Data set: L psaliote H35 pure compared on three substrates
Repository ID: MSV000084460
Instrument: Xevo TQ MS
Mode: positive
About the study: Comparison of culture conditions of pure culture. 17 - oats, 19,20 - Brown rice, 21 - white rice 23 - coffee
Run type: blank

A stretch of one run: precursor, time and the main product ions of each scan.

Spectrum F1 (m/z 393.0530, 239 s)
pico 80.9046 intens. 6031;
pico 201.8614 intens. 4842;
pico 232.8906 intens. 4523;
pico 234.2277 intens. 4681;
pico 264.9260 intens. 6111;
pico 276.8755 intens. 6508;
pico 282.9178 intens. 10000;
pico 289.8416 intens. 8650;
pico 309.0412 intens. 5080;
pico 313.1922 intens. 9077;
pico 317.9020 intens. 4681;
pico 336.9273 intens. 6819;
pico 340.9085 intens. 4762;
pico 349.0480 intens. 6342;
pico 350.8896 intens. 6523;
pico 351.0822 intens. 5715;
pico 354.2863 intens. 4762;
pico 355.2272 intens. 5238

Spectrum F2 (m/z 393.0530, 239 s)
pico 119.0808 intens. 2268;
pico 243.8359 intens. 2097;
pico 273.3167 intens. 6914;
pico 276.8782 intens. 4762;
pico 293.3588 intens. 2097;
pico 294.8797 intens. 4706;
pico 305.0583 intens. 2866;
pico 306.9820 intens. 3849;
pico 313.1971 intens. 2892;
pico 328.0037 intens. 2268;
pico 338.9215 intens. 2324;
pico 349.0580 intens. 10000;
pico 349.1997 intens. 3424;
pico 350.0634 intens. 2810;
pico 353.2263 intens. 4251;
pico 354.2162 intens. 7810;
pico 355.2027 intens. 2962;
pico 388.9524 intens. 2097

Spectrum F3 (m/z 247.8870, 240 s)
pico 144.9226 intens. 1956;
pico 160.9109 intens. 1245;
pico 163.9024 intens. 576;
pico 165.0144 intens. 1089;
pico 165.1590 intens. 652;
pico 168.9497 intens. 1273;
pico 188.9033 intens. 10000;
pico 191.0252 intens. 1532;
pico 192.9824 intens. 986;
pico 193.0916 intens. 592;
pico 204.9550 intens. 774;
pico 205.9330 intens. 941;
pico 206.0104 intens. 2133;
pico 206.9200 intens. 4031;
pico 206.9692 intens. 774;
pico 207.0196 intens. 562;
pico 209.9957 intens. 1942;
pico 211.0648 intens. 592

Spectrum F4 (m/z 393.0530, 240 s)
pico 133.9863 intens. 3508;
pico 149.1344 intens. 3508;
pico 157.0481 intens. 5103;
pico 199.8883 intens. 4656;
pico 207.0393 intens. 3445;
pico 268.2086 intens. 4529;
pico 276.8856 intens. 10000;
pico 291.8920 intens. 3445;
pico 292.9264 intens. 3893;
pico 310.9350 intens. 3757;
pico 311.1719 intens. 4021;
pico 313.1886 intens. 7146;
pico 333.9346 intens. 3701;
pico 349.0589 intens. 4736;
pico 349.1888 intens. 5551;
pico 351.0650 intens. 4021;
pico 351.2065 intens. 3382;
pico 354.2157 intens. 5964

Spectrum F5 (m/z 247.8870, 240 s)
pico 126.0083 intens. 586;
pico 141.0531 intens. 1048;
pico 144.9178 intens. 2008;
pico 147.9016 intens. 604;
pico 160.9128 intens. 835;
pico 162.0236 intens. 1847;
pico 165.0084 intens. 963;
pico 165.9575 intens. 870;
pico 188.9067 intens. 10000;
pico 188.9834 intens. 823;
pico 192.9823 intens. 1350;
pico 197.9144 intens. 2167;
pico 204.0117 intens. 764;
pico 205.9197 intens. 640;
pico 206.0039 intens. 1527;
pico 206.1113 intens. 1296;
pico 206.9171 intens. 4873;
pico 233.9969 intens. 693

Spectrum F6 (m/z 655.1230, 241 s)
pico 158.9966 intens. 2722;
pico 167.7969 intens. 3428;
pico 177.8419 intens. 3662;
pico 194.0381 intens. 3428;
pico 203.2603 intens. 10000;
pico 249.1733 intens. 4319;
pico 257.1216 intens. 5117;
pico 348.8655 intens. 2771;
pico 391.9312 intens. 3052;
pico 441.9882 intens. 5542;
pico 445.7434 intens. 2957;
pico 469.3098 intens. 4272;
pico 475.4005 intens. 2864;
pico 476.8223 intens. 3052;
pico 478.8866 intens. 3193;
pico 541.2150 intens. 3193;
pico 571.1058 intens. 3145;
pico 578.1265 intens. 2910

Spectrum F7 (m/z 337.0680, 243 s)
pico 174.9263 intens. 6577;
pico 200.0742 intens. 6028;
pico 204.9488 intens. 5040;
pico 221.8937 intens. 8221;
pico 236.8948 intens. 4822;
pico 237.8897 intens. 7672;
pico 248.9358 intens. 7451;
pico 250.8425 intens. 6466;
pico 250.8942 intens. 8435;
pico 253.0284 intens. 5261;
pico 257.8256 intens. 5451;
pico 279.1191 intens. 5700;
pico 281.8802 intens. 5581;
pico 284.1824 intens. 5917;
pico 296.9798 intens. 5917;
pico 298.1579 intens. 6028;
pico 320.1578 intens. 5040;
pico 322.0214 intens. 10000

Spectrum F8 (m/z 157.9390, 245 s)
pico 87.9975 intens. 5196;
pico 102.0151 intens. 7941;
pico 115.9762 intens. 10000;
pico 117.0684 intens. 5000;
pico 118.0104 intens. 4317;
pico 118.0335 intens. 5215;
pico 120.0212 intens. 4413;
pico 142.0443 intens. 4705

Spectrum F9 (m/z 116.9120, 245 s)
pico 90.0392 intens. 5000;
pico 95.4022 intens. 10000

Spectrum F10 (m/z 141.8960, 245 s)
pico 60.9785 intens. 240;
pico 60.9883 intens. 1188;
pico 78.9947 intens. 362;
pico 102.0137 intens. 10000;
pico 102.0522 intens. 177;
pico 103.0178 intens. 347;
pico 103.9574 intens. 2291;
pico 104.0162 intens. 132;
pico 120.0268 intens. 542

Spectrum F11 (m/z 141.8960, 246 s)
pico 60.9871 intens. 1998;
pico 78.9996 intens. 249;
pico 102.0133 intens. 10000;
pico 103.0108 intens. 125;
pico 103.0202 intens. 107;
pico 103.9567 intens. 1028;
pico 120.0231 intens. 803

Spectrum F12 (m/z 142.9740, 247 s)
pico 60.9875 intens. 1750;
pico 62.9290 intens. 202;
pico 102.0132 intens. 10000;
pico 102.0782 intens. 152;
pico 103.0157 intens. 159;
pico 103.9562 intens. 1136;
pico 105.9568 intens. 182;
pico 120.0245 intens. 1281;
pico 121.1032 intens. 108

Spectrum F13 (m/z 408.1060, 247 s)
pico 194.0537 intens. 265;
pico 281.2142 intens. 454;
pico 283.1471 intens. 253;
pico 297.1664 intens. 535;
pico 325.1956 intens. 1186;
pico 326.9839 intens. 434;
pico 327.2108 intens. 6528;
pico 328.2125 intens. 1956;
pico 343.2128 intens. 258;
pico 345.2259 intens. 1136;
pico 351.2092 intens. 854;
pico 366.2192 intens. 253;
pico 368.2361 intens. 10000;
pico 368.2741 intens. 434;
pico 369.2399 intens. 1179;
pico 386.2404 intens. 366;
pico 386.2570 intens. 454;
pico 393.8461 intens. 493

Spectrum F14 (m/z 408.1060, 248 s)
pico 203.1099 intens. 453;
pico 239.2448 intens. 476;
pico 297.9133 intens. 529;
pico 325.1974 intens. 1957;
pico 327.2126 intens. 8457;
pico 328.2125 intens. 1128;
pico 345.2196 intens. 1222;
pico 348.9091 intens. 611;
pico 350.8854 intens. 769;
pico 367.0710 intens. 476;
pico 367.1951 intens. 594;
pico 368.2388 intens. 10000;
pico 368.2716 intens. 514;
pico 369.2223 intens. 711;
pico 369.2395 intens. 1405;
pico 370.2520 intens. 883;
pico 381.2307 intens. 717;
pico 395.6905 intens. 405

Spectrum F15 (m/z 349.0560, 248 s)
pico 146.0130 intens. 2466;
pico 172.8793 intens. 3108;
pico 180.8861 intens. 1500;
pico 223.1317 intens. 2251;
pico 223.8964 intens. 1537;
pico 226.9244 intens. 1429;
pico 242.8364 intens. 3181;
pico 242.9323 intens. 2323;
pico 269.9615 intens. 2537;
pico 289.8651 intens. 2893;
pico 292.9223 intens. 10000;
pico 292.9626 intens. 1643;
pico 293.9315 intens. 2537;
pico 304.0528 intens. 2144;
pico 307.1184 intens. 1537;
pico 310.9336 intens. 2930;
pico 312.1743 intens. 2086;
pico 312.2255 intens. 2001

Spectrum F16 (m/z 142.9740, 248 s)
pico 60.9892 intens. 1473;
pico 62.9294 intens. 214;
pico 102.0138 intens. 10000;
pico 103.0115 intens. 386;
pico 103.9563 intens. 1218;
pico 105.9565 intens. 199;
pico 119.0560 intens. 147;
pico 120.0165 intens. 260;
pico 120.0241 intens. 364

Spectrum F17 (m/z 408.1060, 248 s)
pico 193.0486 intens. 600;
pico 241.1019 intens. 467;
pico 262.8401 intens. 420;
pico 269.1361 intens. 555;
pico 281.2078 intens. 1554;
pico 297.1602 intens. 817;
pico 304.8753 intens. 515;
pico 325.1949 intens. 1688;
pico 326.2010 intens. 400;
pico 327.2101 intens. 7891;
pico 328.2055 intens. 912;
pico 328.2181 intens. 1087;
pico 345.2239 intens. 1632;
pico 350.9465 intens. 456;
pico 368.2341 intens. 10000;
pico 368.2794 intens. 824;
pico 369.2378 intens. 2715;
pico 386.2401 intens. 467

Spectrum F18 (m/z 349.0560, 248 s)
pico 216.0216 intens. 2805;
pico 221.8730 intens. 2336;
pico 223.8733 intens. 5059;
pico 232.9833 intens. 2529;
pico 234.9109 intens. 2363;
pico 239.8917 intens. 3818;
pico 241.8854 intens. 6313;
pico 247.9071 intens. 2810;
pico 262.9549 intens. 4124;
pico 271.1494 intens. 9731;
pico 286.0955 intens. 2529;
pico 292.9034 intens. 10000;
pico 292.9261 intens. 6694;
pico 305.9405 intens. 2529;
pico 307.0122 intens. 3354;
pico 312.1732 intens. 2749;
pico 330.2919 intens. 3025;
pico 335.2319 intens. 3794

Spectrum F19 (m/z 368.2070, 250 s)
pico 81.9330 intens. 2837;
pico 84.9310 intens. 3582;
pico 112.0278 intens. 2986;
pico 145.0203 intens. 3279;
pico 165.0742 intens. 3235;
pico 179.8963 intens. 2986;
pico 201.0704 intens. 3235;
pico 215.1866 intens. 3384;
pico 247.9197 intens. 4080;
pico 252.0477 intens. 4031;
pico 286.9741 intens. 3184;
pico 294.8944 intens. 3284;
pico 295.0537 intens. 4280;
pico 310.2322 intens. 4280;
pico 327.0837 intens. 10000;
pico 327.1799 intens. 4280;
pico 335.1194 intens. 3135;
pico 341.8254 intens. 3931

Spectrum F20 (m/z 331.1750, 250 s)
pico 201.8870 intens. 3744;
pico 204.9405 intens. 6981;
pico 208.9351 intens. 10000;
pico 210.9007 intens. 2727;
pico 222.9591 intens. 5870;
pico 223.0265 intens. 4621;
pico 227.0551 intens. 6700;
pico 228.9858 intens. 5406;
pico 232.9141 intens. 5092;
pico 247.0001 intens. 4899;
pico 248.9511 intens. 3329;
pico 254.8642 intens. 4990;
pico 254.9516 intens. 3652;
pico 260.0350 intens. 3143;
pico 289.0106 intens. 3589;
pico 292.9296 intens. 3097;
pico 293.1024 intens. 2773;
pico 314.0843 intens. 2589

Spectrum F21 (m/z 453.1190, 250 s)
pico 155.0563 intens. 1401;
pico 276.9693 intens. 1194;
pico 316.8815 intens. 1296;
pico 325.0432 intens. 1220;
pico 329.9953 intens. 1194;
pico 338.9167 intens. 2720;
pico 349.9258 intens. 1220;
pico 350.8745 intens. 1625;
pico 369.9905 intens. 1525;
pico 370.0227 intens. 1346;
pico 370.9912 intens. 1322;
pico 384.9956 intens. 1881;
pico 411.1757 intens. 1220;
pico 412.1797 intens. 1670;
pico 413.2340 intens. 1316;
pico 413.2708 intens. 10000;
pico 414.2608 intens. 2939;
pico 414.2819 intens. 2445

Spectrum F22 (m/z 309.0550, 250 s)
pico 148.9084 intens. 2703;
pico 159.8969 intens. 2703;
pico 161.0453 intens. 3540;
pico 184.8637 intens. 5151;
pico 208.9455 intens. 2639;
pico 218.8978 intens. 2703;
pico 219.9828 intens. 4377;
pico 221.0374 intens. 3347;
pico 223.8661 intens. 7256;
pico 223.8827 intens. 6660;
pico 226.9136 intens. 3027;
pico 227.0389 intens. 3284;
pico 241.8824 intens. 10000;
pico 241.9020 intens. 2600;
pico 268.1132 intens. 4192;
pico 269.0931 intens. 3025;
pico 270.2861 intens. 4377;
pico 271.1064 intens. 4570

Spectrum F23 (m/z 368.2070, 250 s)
pico 91.0550 intens. 1598;
pico 171.8994 intens. 1598;
pico 226.8693 intens. 2009;
pico 238.8799 intens. 5298;
pico 243.0640 intens. 3059;
pico 254.9112 intens. 1918;
pico 266.9955 intens. 1689;
pico 268.8749 intens. 1461;
pico 272.9609 intens. 2556;
pico 275.9262 intens. 1781;
pico 285.1586 intens. 3196;
pico 290.8853 intens. 1416;
pico 295.1057 intens. 1781;
pico 309.1534 intens. 1553;
pico 310.9415 intens. 1506;
pico 327.0766 intens. 10000;
pico 328.2242 intens. 2603;
pico 328.9106 intens. 2009

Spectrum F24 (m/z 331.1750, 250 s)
pico 135.0341 intens. 3970;
pico 172.0166 intens. 4339;
pico 196.1097 intens. 4926;
pico 197.9214 intens. 5599;
pico 197.9346 intens. 5519;
pico 202.1067 intens. 3970;
pico 202.8815 intens. 7904;
pico 204.9529 intens. 8808;
pico 214.9333 intens. 4191;
pico 216.9589 intens. 7869;
pico 222.9622 intens. 8194;
pico 246.9308 intens. 4082;
pico 250.9587 intens. 6030;
pico 251.9310 intens. 5148;
pico 252.8214 intens. 4486;
pico 252.8917 intens. 10000;
pico 254.8878 intens. 3678;
pico 285.0676 intens. 8678

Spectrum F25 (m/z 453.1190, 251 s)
pico 155.0668 intens. 1044;
pico 259.0897 intens. 1936;
pico 263.8286 intens. 2111;
pico 289.3251 intens. 1284;
pico 329.3939 intens. 979;
pico 333.4053 intens. 936;
pico 351.8571 intens. 1393;
pico 352.8674 intens. 1044;
pico 363.0748 intens. 1523;
pico 368.0357 intens. 914;
pico 369.4340 intens. 979;
pico 370.9778 intens. 957;
pico 409.0325 intens. 1001;
pico 411.1134 intens. 1240;
pico 413.2688 intens. 10000;
pico 414.1393 intens. 2013;
pico 414.2750 intens. 2568;
pico 438.2600 intens. 1001

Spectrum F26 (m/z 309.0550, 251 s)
pico 187.0097 intens. 1664;
pico 190.9050 intens. 2532;
pico 193.0459 intens. 3025;
pico 194.9712 intens. 3818;
pico 218.9062 intens. 1890;
pico 220.9612 intens. 2306;
pico 222.9552 intens. 2495;
pico 223.8789 intens. 10000;
pico 225.8784 intens. 2013;
pico 226.8786 intens. 2003;
pico 241.8820 intens. 4568;
pico 250.9668 intens. 1658;
pico 250.9806 intens. 1951;
pico 268.1118 intens. 2003;
pico 268.3082 intens. 2192;
pico 271.1070 intens. 1965;
pico 282.2239 intens. 2798;
pico 294.1156 intens. 3931

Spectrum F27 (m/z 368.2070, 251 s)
pico 144.9723 intens. 2805;
pico 195.0395 intens. 1586;
pico 205.1587 intens. 1544;
pico 225.9047 intens. 3171;
pico 226.8731 intens. 2195;
pico 243.8433 intens. 1504;
pico 249.9409 intens. 2805;
pico 253.0419 intens. 1942;
pico 265.8857 intens. 2479;
pico 282.0840 intens. 1830;
pico 288.0229 intens. 1848;
pico 304.1672 intens. 1626;
pico 309.8842 intens. 1544;
pico 310.9254 intens. 1748;
pico 311.0255 intens. 1544;
pico 321.1589 intens. 1748;
pico 327.0778 intens. 10000;
pico 351.0882 intens. 2966

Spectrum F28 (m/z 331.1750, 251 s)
pico 124.9265 intens. 4393;
pico 144.9046 intens. 3332;
pico 160.9544 intens. 2273;
pico 197.9297 intens. 6211;
pico 204.9523 intens. 7879;
pico 218.9447 intens. 2016;
pico 232.9138 intens. 2931;
pico 246.9598 intens. 4295;
pico 250.9558 intens. 2577;
pico 251.9619 intens. 2374;
pico 255.9250 intens. 2577;
pico 266.9934 intens. 4798;
pico 271.1163 intens. 1970;
pico 290.0987 intens. 2079;
pico 291.0237 intens. 10000;
pico 316.9563 intens. 2071;
pico 319.1637 intens. 1970;
pico 331.1768 intens. 2958

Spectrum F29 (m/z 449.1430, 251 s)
pico 208.0072 intens. 3113;
pico 220.0058 intens. 3010;
pico 293.8847 intens. 3010;
pico 299.9174 intens. 2705;
pico 319.0461 intens. 3215;
pico 363.0681 intens. 4695;
pico 366.9264 intens. 10000;
pico 369.0031 intens. 4792;
pico 369.1247 intens. 9077;
pico 369.1430 intens. 3823;
pico 369.2293 intens. 2856;
pico 369.8165 intens. 3726;
pico 408.1705 intens. 2754;
pico 409.1604 intens. 3083;
pico 409.2028 intens. 3064;
pico 410.1488 intens. 3201;
pico 411.2458 intens. 3674;
pico 414.9399 intens. 2705

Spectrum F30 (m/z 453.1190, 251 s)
pico 149.0186 intens. 1102;
pico 179.0173 intens. 1953;
pico 246.9084 intens. 851;
pico 298.9077 intens. 1122;
pico 301.8117 intens. 1780;
pico 336.8419 intens. 948;
pico 350.8373 intens. 1006;
pico 353.2537 intens. 1122;
pico 355.0368 intens. 890;
pico 370.8598 intens. 1372;
pico 370.9862 intens. 1548;
pico 373.0721 intens. 870;
pico 411.1747 intens. 2198;
pico 411.2767 intens. 894;
pico 413.2655 intens. 10000;
pico 414.1522 intens. 1102;
pico 414.2709 intens. 1315;
pico 431.1785 intens. 1296

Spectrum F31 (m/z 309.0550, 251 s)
pico 149.0169 intens. 1321;
pico 155.0278 intens. 1814;
pico 180.9577 intens. 2228;
pico 186.1128 intens. 1321;
pico 223.8748 intens. 10000;
pico 225.8736 intens. 3577;
pico 227.9408 intens. 2098;
pico 228.0937 intens. 1373;
pico 229.0871 intens. 2045;
pico 229.1005 intens. 1396;
pico 248.9846 intens. 1295;
pico 250.9875 intens. 1936;
pico 265.0727 intens. 2306;
pico 266.1317 intens. 1969;
pico 268.9849 intens. 2659;
pico 268.9983 intens. 1384;
pico 270.2841 intens. 2747;
pico 271.1110 intens. 3550

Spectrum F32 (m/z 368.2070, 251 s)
pico 126.9762 intens. 2036;
pico 206.9214 intens. 1669;
pico 217.8622 intens. 1501;
pico 245.8143 intens. 1403;
pico 251.1122 intens. 1436;
pico 269.1662 intens. 1669;
pico 269.8843 intens. 1335;
pico 280.0085 intens. 2003;
pico 285.8795 intens. 1669;
pico 292.8271 intens. 1403;
pico 303.1877 intens. 1335;
pico 310.0431 intens. 4773;
pico 310.2155 intens. 2737;
pico 326.9626 intens. 2440;
pico 327.0773 intens. 10000;
pico 327.2043 intens. 1635;
pico 328.0768 intens. 3047;
pico 349.2023 intens. 1569

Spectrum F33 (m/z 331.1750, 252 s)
pico 144.0896 intens. 3805;
pico 153.0446 intens. 3185;
pico 172.8594 intens. 4284;
pico 194.8690 intens. 3274;
pico 197.9288 intens. 10000;
pico 204.9516 intens. 8757;
pico 206.0068 intens. 3185;
pico 211.0701 intens. 3185;
pico 216.8632 intens. 5395;
pico 233.9029 intens. 9556;
pico 238.9023 intens. 3097;
pico 249.0726 intens. 3451;
pico 250.0680 intens. 3539;
pico 250.9523 intens. 4955;
pico 271.0278 intens. 5082;
pico 291.1202 intens. 2994;
pico 293.0675 intens. 5041;
pico 316.1561 intens. 4510

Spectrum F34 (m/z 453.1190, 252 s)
pico 245.8550 intens. 1763;
pico 256.9586 intens. 1082;
pico 273.9474 intens. 1432;
pico 336.1059 intens. 1310;
pico 339.0497 intens. 1327;
pico 343.3743 intens. 1327;
pico 346.3286 intens. 1536;
pico 350.0327 intens. 1169;
pico 354.7952 intens. 2722;
pico 369.2570 intens. 1152;
pico 370.9951 intens. 1624;
pico 395.8731 intens. 2379;
pico 411.1917 intens. 1364;
pico 412.1734 intens. 1466;
pico 413.2647 intens. 10000;
pico 414.0623 intens. 1693;
pico 414.2668 intens. 4158;
pico 415.2689 intens. 1152

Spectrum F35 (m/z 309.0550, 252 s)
pico 170.0031 intens. 2170;
pico 172.1505 intens. 3538;
pico 172.9084 intens. 2371;
pico 177.0105 intens. 2050;
pico 184.9016 intens. 1748;
pico 199.1436 intens. 6348;
pico 208.2430 intens. 3818;
pico 210.0544 intens. 2090;
pico 223.8714 intens. 10000;
pico 223.8827 intens. 1844;
pico 225.8744 intens. 2551;
pico 226.9280 intens. 2290;
pico 229.0982 intens. 3130;
pico 230.8840 intens. 1848;
pico 238.9292 intens. 2009;
pico 241.8844 intens. 4907;
pico 243.1339 intens. 2130;
pico 271.1103 intens. 4380

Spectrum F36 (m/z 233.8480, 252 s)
pico 122.9322 intens. 1478;
pico 132.9657 intens. 1689;
pico 135.9269 intens. 880;
pico 150.9623 intens. 1270;
pico 168.0448 intens. 2710;
pico 176.9548 intens. 10000;
pico 179.1110 intens. 1144;
pico 192.9925 intens. 917;
pico 193.0107 intens. 751;
pico 193.0795 intens. 1267;
pico 194.9495 intens. 2805;
pico 194.9633 intens. 8896;
pico 195.0205 intens. 1512;
pico 195.9328 intens. 6182;
pico 197.0875 intens. 1810;
pico 197.1024 intens. 935;
pico 213.9341 intens. 2551;
pico 217.1609 intens. 831

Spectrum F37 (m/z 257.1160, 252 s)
pico 93.0107 intens. 1207;
pico 93.0180 intens. 2102;
pico 133.0017 intens. 10000;
pico 156.9134 intens. 1556;
pico 160.9120 intens. 1225;
pico 168.9381 intens. 1404;
pico 175.0849 intens. 2857;
pico 176.9583 intens. 3676;
pico 178.9073 intens. 1423;
pico 180.9090 intens. 1391;
pico 199.0226 intens. 1821;
pico 200.9151 intens. 4058;
pico 201.9113 intens. 1324;
pico 215.0509 intens. 1391;
pico 215.0860 intens. 4171;
pico 217.0186 intens. 2052;
pico 218.9947 intens. 1350;
pico 238.9018 intens. 2153

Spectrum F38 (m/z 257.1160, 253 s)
pico 124.9474 intens. 1065;
pico 132.0743 intens. 1325;
pico 133.0015 intens. 10000;
pico 147.9493 intens. 1689;
pico 152.9355 intens. 1032;
pico 156.9539 intens. 1428;
pico 157.9200 intens. 1039;
pico 175.0918 intens. 1091;
pico 183.0356 intens. 935;
pico 183.0523 intens. 1039;
pico 188.9140 intens. 987;
pico 194.0576 intens. 1169;
pico 197.0423 intens. 3038;
pico 200.9098 intens. 1247;
pico 201.9409 intens. 1143;
pico 215.0505 intens. 1013;
pico 219.0552 intens. 2027;
pico 219.9348 intens. 1247

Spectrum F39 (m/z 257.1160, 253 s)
pico 133.0010 intens. 10000;
pico 143.0815 intens. 1268;
pico 153.0189 intens. 778;
pico 156.9128 intens. 922;
pico 161.9480 intens. 835;
pico 167.9524 intens. 1700;
pico 171.0262 intens. 1297;
pico 175.0898 intens. 3055;
pico 176.9578 intens. 865;
pico 177.9167 intens. 1556;
pico 178.9332 intens. 1182;
pico 197.0303 intens. 1325;
pico 197.0751 intens. 1124;
pico 199.0193 intens. 2910;
pico 200.9611 intens. 951;
pico 215.9975 intens. 1297;
pico 217.0327 intens. 1499;
pico 219.0553 intens. 865

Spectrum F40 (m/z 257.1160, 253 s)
pico 93.0125 intens. 2353;
pico 113.9609 intens. 1642;
pico 130.9246 intens. 1451;
pico 133.0027 intens. 10000;
pico 133.1305 intens. 1375;
pico 136.9345 intens. 1718;
pico 145.0434 intens. 2100;
pico 153.0473 intens. 2990;
pico 174.9672 intens. 1905;
pico 178.9050 intens. 1451;
pico 178.9226 intens. 1794;
pico 197.0438 intens. 2481;
pico 198.9313 intens. 2291;
pico 199.0213 intens. 2899;
pico 215.0879 intens. 3436;
pico 219.0546 intens. 1917;
pico 241.0648 intens. 1451;
pico 254.8453 intens. 1375

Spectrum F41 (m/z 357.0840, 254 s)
pico 108.0988 intens. 929;
pico 160.8049 intens. 867;
pico 164.8875 intens. 736;
pico 180.9260 intens. 815;
pico 204.9515 intens. 841;
pico 226.8467 intens. 806;
pico 227.2117 intens. 631;
pico 231.8968 intens. 876;
pico 255.8651 intens. 719;
pico 267.7747 intens. 999;
pico 285.1003 intens. 1457;
pico 310.8048 intens. 885;
pico 311.1126 intens. 10000;
pico 312.0960 intens. 634;
pico 312.1158 intens. 1653;
pico 313.1248 intens. 865;
pico 317.1147 intens. 753;
pico 354.0056 intens. 780

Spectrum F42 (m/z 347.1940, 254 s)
pico 107.0842 intens. 4299;
pico 157.9021 intens. 4578;
pico 183.9128 intens. 4299;
pico 187.9844 intens. 5046;
pico 194.9700 intens. 4204;
pico 206.9200 intens. 10000;
pico 219.0871 intens. 5046;
pico 219.8635 intens. 5325;
pico 228.8657 intens. 5512;
pico 249.8374 intens. 7287;
pico 261.1108 intens. 7287;
pico 261.9869 intens. 9345;
pico 267.1190 intens. 4859;
pico 268.8985 intens. 8316;
pico 272.9162 intens. 4578;
pico 295.1766 intens. 4486;
pico 306.9974 intens. 4299;
pico 329.0249 intens. 5233

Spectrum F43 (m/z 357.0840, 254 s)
pico 155.0603 intens. 466;
pico 285.0944 intens. 934;
pico 289.1213 intens. 586;
pico 311.1112 intens. 10000;
pico 312.1143 intens. 1243;
pico 313.1206 intens. 312

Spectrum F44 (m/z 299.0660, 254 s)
pico 154.9819 intens. 2311;
pico 160.9087 intens. 7117;
pico 171.8675 intens. 2456;
pico 173.8744 intens. 4189;
pico 188.9001 intens. 4854;
pico 188.9121 intens. 6980;
pico 206.9190 intens. 3324;
pico 211.0710 intens. 2600;
pico 214.8987 intens. 3370;
pico 216.9024 intens. 10000;
pico 218.9386 intens. 3467;
pico 239.0941 intens. 3083;
pico 257.1033 intens. 2529;
pico 257.1179 intens. 2383;
pico 257.2670 intens. 2552;
pico 259.0742 intens. 6550;
pico 280.9889 intens. 4430;
pico 284.1880 intens. 3900

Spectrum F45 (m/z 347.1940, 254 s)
pico 105.0117 intens. 1952;
pico 125.9756 intens. 1757;
pico 171.0611 intens. 1757;
pico 203.0912 intens. 1854;
pico 206.9184 intens. 6198;
pico 215.8739 intens. 1854;
pico 230.8800 intens. 2050;
pico 239.0883 intens. 2099;
pico 259.0780 intens. 10000;
pico 260.0733 intens. 2398;
pico 269.0394 intens. 2147;
pico 274.0239 intens. 4342;
pico 288.9615 intens. 2782;
pico 303.0884 intens. 1855;
pico 308.9668 intens. 1903;
pico 311.0340 intens. 6050;
pico 328.0197 intens. 1757;
pico 331.0455 intens. 2147

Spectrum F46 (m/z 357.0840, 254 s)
pico 155.0721 intens. 361;
pico 224.0936 intens. 278;
pico 285.0926 intens. 1786;
pico 286.0941 intens. 305;
pico 289.1290 intens. 1080;
pico 311.1102 intens. 10000;
pico 312.1135 intens. 1664

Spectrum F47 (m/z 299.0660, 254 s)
pico 160.9137 intens. 8542;
pico 172.8642 intens. 3818;
pico 173.8642 intens. 8642;
pico 176.0658 intens. 2714;
pico 188.9019 intens. 3454;
pico 208.8900 intens. 3165;
pico 209.9076 intens. 2513;
pico 209.9264 intens. 3071;
pico 215.0839 intens. 6343;
pico 216.8974 intens. 3486;
pico 216.9130 intens. 6663;
pico 217.9081 intens. 3973;
pico 218.9412 intens. 4120;
pico 256.9133 intens. 3416;
pico 257.0891 intens. 3459;
pico 258.8891 intens. 2556;
pico 259.0815 intens. 10000;
pico 283.0444 intens. 2863

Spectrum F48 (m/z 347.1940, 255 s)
pico 83.0483 intens. 1401;
pico 158.0083 intens. 1962;
pico 175.0517 intens. 1401;
pico 189.0784 intens. 4233;
pico 190.8880 intens. 1556;
pico 205.0894 intens. 1868;
pico 211.9290 intens. 1650;
pico 212.0469 intens. 1962;
pico 215.0872 intens. 1860;
pico 219.9912 intens. 1401;
pico 224.9694 intens. 2646;
pico 241.0656 intens. 4280;
pico 259.0770 intens. 10000;
pico 261.0921 intens. 1556;
pico 262.9284 intens. 2040;
pico 266.8467 intens. 1432;
pico 289.9577 intens. 2086;
pico 293.1512 intens. 3081

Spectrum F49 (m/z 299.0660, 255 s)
pico 155.9033 intens. 2888;
pico 160.9088 intens. 8772;
pico 169.0483 intens. 2881;
pico 173.8757 intens. 7205;
pico 182.9184 intens. 2728;
pico 185.0480 intens. 2521;
pico 188.9041 intens. 10000;
pico 194.9256 intens. 3294;
pico 197.0344 intens. 4375;
pico 205.8599 intens. 3705;
pico 214.0763 intens. 3190;
pico 215.0863 intens. 7862;
pico 216.8975 intens. 7100;
pico 218.9455 intens. 2934;
pico 257.0934 intens. 4580;
pico 259.0695 intens. 6108;
pico 259.0875 intens. 3497;
pico 280.0348 intens. 4016

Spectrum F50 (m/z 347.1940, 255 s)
pico 107.0892 intens. 2175;
pico 151.0533 intens. 2133;
pico 155.0663 intens. 4124;
pico 175.0537 intens. 3541;
pico 215.0486 intens. 2645;
pico 217.9550 intens. 1791;
pico 230.2269 intens. 1876;
pico 237.0905 intens. 10000;
pico 241.0709 intens. 2815;
pico 243.9978 intens. 2090;
pico 259.0685 intens. 1934;
pico 259.0824 intens. 3782;
pico 260.0807 intens. 2858;
pico 261.0100 intens. 1876;
pico 267.1030 intens. 1823;
pico 269.1316 intens. 2773;
pico 285.0816 intens. 2090;
pico 289.1315 intens. 2474

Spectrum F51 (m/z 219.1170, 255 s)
pico 95.9723 intens. 472;
pico 96.9632 intens. 2013;
pico 97.9761 intens. 302;
pico 111.9715 intens. 579;
pico 119.0867 intens. 439;
pico 133.1036 intens. 565;
pico 137.9883 intens. 630;
pico 138.9607 intens. 746;
pico 162.1356 intens. 719;
pico 175.0536 intens. 565;
pico 178.0152 intens. 483;
pico 178.9716 intens. 878;
pico 179.0066 intens. 631;
pico 196.0246 intens. 415;
pico 203.1425 intens. 10000;
pico 203.1565 intens. 1701;
pico 204.1477 intens. 928

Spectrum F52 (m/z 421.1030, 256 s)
pico 133.0017 intens. 1350;
pico 245.2280 intens. 1799;
pico 259.0805 intens. 1368;
pico 305.1053 intens. 1796;
pico 305.1170 intens. 5364;
pico 315.9899 intens. 1725;
pico 336.9158 intens. 2424;
pico 336.9431 intens. 1300;
pico 337.9861 intens. 1350;
pico 338.1676 intens. 1275;
pico 347.1295 intens. 1575;
pico 349.1011 intens. 10000;
pico 351.8872 intens. 1799;
pico 365.0464 intens. 1300;
pico 375.1155 intens. 4043;
pico 376.1172 intens. 1325;
pico 384.1336 intens. 1500;
pico 387.2094 intens. 3399

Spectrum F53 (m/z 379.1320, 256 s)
pico 116.0668 intens. 3323;
pico 155.0652 intens. 2361;
pico 178.0658 intens. 2800;
pico 229.9316 intens. 2842;
pico 277.8769 intens. 2429;
pico 277.8931 intens. 2344;
pico 278.1803 intens. 2642;
pico 292.9170 intens. 8462;
pico 292.9361 intens. 3103;
pico 299.1765 intens. 2839;
pico 299.1906 intens. 5967;
pico 321.8778 intens. 2322;
pico 340.2095 intens. 5532;
pico 340.2446 intens. 10000;
pico 341.0920 intens. 4155;
pico 341.1775 intens. 3757;
pico 341.1989 intens. 4731;
pico 362.9860 intens. 2922

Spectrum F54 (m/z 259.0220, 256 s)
pico 127.0335 intens. 1411;
pico 132.9990 intens. 10000;
pico 144.9572 intens. 1046;
pico 145.0460 intens. 1119;
pico 155.0327 intens. 1921;
pico 155.0879 intens. 1046;
pico 160.9165 intens. 1460;
pico 162.1358 intens. 973;
pico 162.9597 intens. 1095;
pico 163.9358 intens. 1069;
pico 171.0597 intens. 1703;
pico 178.9603 intens. 1338;
pico 190.9626 intens. 2263;
pico 194.9430 intens. 1022;
pico 197.0388 intens. 1921;
pico 198.9839 intens. 1387;
pico 215.0915 intens. 1071;
pico 217.9529 intens. 1216

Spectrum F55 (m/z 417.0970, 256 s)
pico 227.9381 intens. 3403;
pico 276.7941 intens. 3665;
pico 277.0622 intens. 2827;
pico 290.8436 intens. 3770;
pico 292.9236 intens. 3455;
pico 305.1058 intens. 9941;
pico 309.1055 intens. 10000;
pico 309.1198 intens. 4656;
pico 315.9551 intens. 4607;
pico 332.9215 intens. 3770;
pico 334.8365 intens. 7695;
pico 336.0353 intens. 9214;
pico 338.9355 intens. 5889;
pico 349.0980 intens. 4065;
pico 370.2468 intens. 3560;
pico 371.0805 intens. 5864;
pico 394.8604 intens. 2827;
pico 398.8865 intens. 4082

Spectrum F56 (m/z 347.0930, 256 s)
pico 105.0149 intens. 3612;
pico 155.0692 intens. 3445;
pico 175.0489 intens. 3948;
pico 188.9111 intens. 3445;
pico 219.8626 intens. 3300;
pico 221.0886 intens. 5125;
pico 224.9943 intens. 4033;
pico 230.9139 intens. 3612;
pico 237.0950 intens. 8516;
pico 259.0733 intens. 8734;
pico 261.9749 intens. 4115;
pico 265.0970 intens. 3739;
pico 265.8904 intens. 10000;
pico 267.0655 intens. 3603;
pico 268.1100 intens. 6805;
pico 286.9789 intens. 5040;
pico 320.7340 intens. 5294;
pico 340.7744 intens. 3360

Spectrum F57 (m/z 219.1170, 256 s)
pico 95.9748 intens. 2205;
pico 96.9627 intens. 4697;
pico 106.0379 intens. 1023;
pico 115.0556 intens. 749;
pico 121.1015 intens. 893;
pico 135.9240 intens. 679;
pico 137.9880 intens. 3332;
pico 138.0249 intens. 677;
pico 138.9670 intens. 706;
pico 139.9675 intens. 1182;
pico 147.0509 intens. 779;
pico 159.9958 intens. 1327;
pico 160.0063 intens. 1062;
pico 163.1434 intens. 663;
pico 178.0113 intens. 1207;
pico 201.0421 intens. 657;
pico 203.1440 intens. 10000;
pico 204.9442 intens. 692

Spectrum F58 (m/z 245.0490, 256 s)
pico 104.9700 intens. 1008;
pico 120.0592 intens. 831;
pico 139.0367 intens. 982;
pico 144.9171 intens. 2123;
pico 160.9095 intens. 1461;
pico 162.0206 intens. 1965;
pico 176.9572 intens. 781;
pico 183.9002 intens. 831;
pico 185.0832 intens. 983;
pico 187.9104 intens. 907;
pico 188.9061 intens. 10000;
pico 190.0182 intens. 1234;
pico 205.0452 intens. 1284;
pico 206.0008 intens. 3254;
pico 206.0121 intens. 1192;
pico 206.1159 intens. 1008;
pico 206.9162 intens. 4556;
pico 207.0232 intens. 1656

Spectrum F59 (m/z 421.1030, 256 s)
pico 113.9678 intens. 6586;
pico 149.1362 intens. 5722;
pico 241.0619 intens. 5375;
pico 248.0650 intens. 3468;
pico 249.0961 intens. 3468;
pico 260.9936 intens. 3814;
pico 283.9073 intens. 2947;
pico 320.8111 intens. 3900;
pico 322.8978 intens. 5375;
pico 335.0359 intens. 6850;
pico 338.9287 intens. 7457;
pico 342.8447 intens. 4682;
pico 342.9808 intens. 4161;
pico 348.8237 intens. 2947;
pico 349.1024 intens. 9192;
pico 375.1174 intens. 9622;
pico 379.1397 intens. 10000;
pico 380.0641 intens. 4422

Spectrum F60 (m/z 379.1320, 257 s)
pico 155.0753 intens. 1935;
pico 163.1525 intens. 2605;
pico 195.9275 intens. 3855;
pico 217.9893 intens. 3230;
pico 292.9249 intens. 2363;
pico 297.1534 intens. 1862;
pico 299.1794 intens. 10000;
pico 317.1880 intens. 2257;
pico 336.9383 intens. 2649;
pico 338.1211 intens. 3369;
pico 339.0709 intens. 2500;
pico 340.2017 intens. 5195;
pico 340.2296 intens. 7485;
pico 340.2483 intens. 5029;
pico 341.0885 intens. 3552;
pico 341.2465 intens. 2244;
pico 355.0262 intens. 2500;
pico 358.2576 intens. 2524
